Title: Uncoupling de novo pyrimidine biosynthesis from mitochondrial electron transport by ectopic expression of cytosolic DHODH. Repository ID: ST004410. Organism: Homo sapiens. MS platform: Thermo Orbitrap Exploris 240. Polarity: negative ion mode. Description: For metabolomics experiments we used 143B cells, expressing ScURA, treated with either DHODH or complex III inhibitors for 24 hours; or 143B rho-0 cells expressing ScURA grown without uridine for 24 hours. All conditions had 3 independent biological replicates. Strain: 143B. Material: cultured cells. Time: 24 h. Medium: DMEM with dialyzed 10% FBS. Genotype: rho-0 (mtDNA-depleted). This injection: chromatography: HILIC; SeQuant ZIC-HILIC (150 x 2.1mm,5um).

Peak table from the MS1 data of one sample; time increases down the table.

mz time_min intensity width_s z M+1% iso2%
61.006 15.19 1.5e5 6 - - -
651.747 15.19 1.4e5 9 - - -
723.706 15.19 1.1e5 6 - - -
102.056 15.19 1.0e5 10 - - -
61.000 15.20 7.2e5 8 - - -
408.854 15.20 6.0e5 18 - - -
593.783 15.20 3.4e5 18 - - -
636.757 15.20 2.2e5 6 - - -
840.698 15.20 1.8e5 22 - - -
348.868 15.20 1.3e5 6 - - -
456.834 15.22 6.0e5 22 - - -
355.872 15.22 5.8e5 23 - - -
375.868 15.22 5.4e5 16 - - -
312.914 15.22 4.4e5 18 - - -
673.765 15.22 2.7e5 8 - - -
562.798 15.22 2.7e5 23 - - -
654.752 15.22 2.5e5 8 - - -
701.749 15.22 2.1e5 6 - - -
567.801 15.22 1.8e5 7 - - -
648.766 15.22 1.6e5 8 - - -
129.056 15.22 1.5e5 10 - - -
268.924 15.23 6.9e5 27 - - -
552.787 15.23 2.8e5 40 - - -
674.748 15.23 2.6e5 13 - - -
621.765 15.23 2.4e5 7 1 63 -
734.734 15.23 2.2e5 11 - - -
662.738 15.23 1.9e5 11 - - -
707.734 15.23 1.7e5 17 - - -
117.019 15.23 1.6e5 14 - - -
786.698 15.23 1.5e5 13 - - -
381.854 15.25 5.0e5 15 - - -
487.818 15.25 4.4e5 21 - - -
495.805 15.25 3.5e5 14 - - -
646.765 15.25 2.7e5 19 - - -
507.815 15.25 2.0e5 7 - - -
468.805 15.25 1.5e5 12 - - -
635.738 15.25 9.1e4 10 - - -
334.896 15.26 1.5e6 24 - - -
628.770 15.26 5.7e5 13 - - -
347.885 15.26 5.2e5 17 - - -
401.850 15.26 5.0e5 12 - - -
454.832 15.26 4.4e5 15 - - -
513.800 15.26 2.8e5 23 - - -
620.783 15.26 2.4e5 8 - - -
342.882 15.26 1.9e5 10 - - -
87.045 15.26 1.7e5 23 - - -
488.801 15.28 2.1e5 19 - - -
89.043 15.28 1.4e5 31 - - -
760.715 15.28 1.2e5 5 - - -
294.904 15.30 8.4e5 21 - - -
434.836 15.30 4.8e5 23 - - -
568.784 15.30 2.3e5 9 - - -
546.824 15.30 2.2e5 22 - - -
383.855 15.30 1.7e5 11 - - -
297.243 15.30 1.7e5 19 - - -
552.809 15.30 1.7e5 8 - - -
476.823 15.30 1.1e5 7 - - -
440.860 15.31 5.3e5 21 - - -
612.796 15.31 4.2e5 7 - - -
506.832 15.31 3.9e5 18 - - -
340.881 15.31 3.9e5 16 - - -
78.959 15.31 3.3e5 8 - - -
521.822 15.31 2.7e5 9 - - -
666.761 15.31 2.3e5 8 - - -
768.702 15.31 2.1e5 6 - - -
585.795 15.31 2.0e5 12 - - -
366.862 15.31 1.8e5 12 - - -
613.779 15.31 1.7e5 22 - - -
639.761 15.31 1.5e5 5 - - -
778.710 15.31 1.0e5 6 - - -
523.788 15.31 1.0e5 12 - - -
116.960 15.33 4.8e5 25 - - -
479.831 15.33 4.0e5 11 - - -
446.845 15.33 3.7e5 12 - - -
680.733 15.33 3.2e5 15 - - -
480.814 15.33 3.1e5 18 - - -
399.848 15.33 2.6e5 10 - - -
560.797 15.33 2.1e5 19 - - -
638.778 15.33 1.6e5 7 - - -
96.009 15.33 1.1e5 8 - - -
558.795 15.34 3.2e5 13 - - -
324.885 15.34 2.9e5 12 - - -
642.777 15.34 1.8e5 21 - - -
594.765 15.34 1.7e5 6 - - -
461.837 15.34 1.5e5 6 - - -
674.727 15.34 1.2e5 5 - - -
824.724 15.34 1.1e5 8 - - -
775.703 15.34 9.9e4 7 - - -
537.796 15.34 8.3e4 9 - - -
162.960 15.36 1.2e6 8 - - -
373.867 15.36 3.2e5 23 - - -
237.134 15.36 1.8e5 25 - - -
664.759 15.36 1.8e5 18 - - -
224.165 15.36 1.7e5 28 - - -
586.778 15.36 1.7e5 8 - - -
515.801 15.36 1.5e5 9 - - -
367.881 15.37 5.4e5 14 - - -
426.849 15.37 4.7e5 12 - - -
470.841 15.37 4.7e5 28 - - -
460.817 15.37 3.4e5 18 - - -
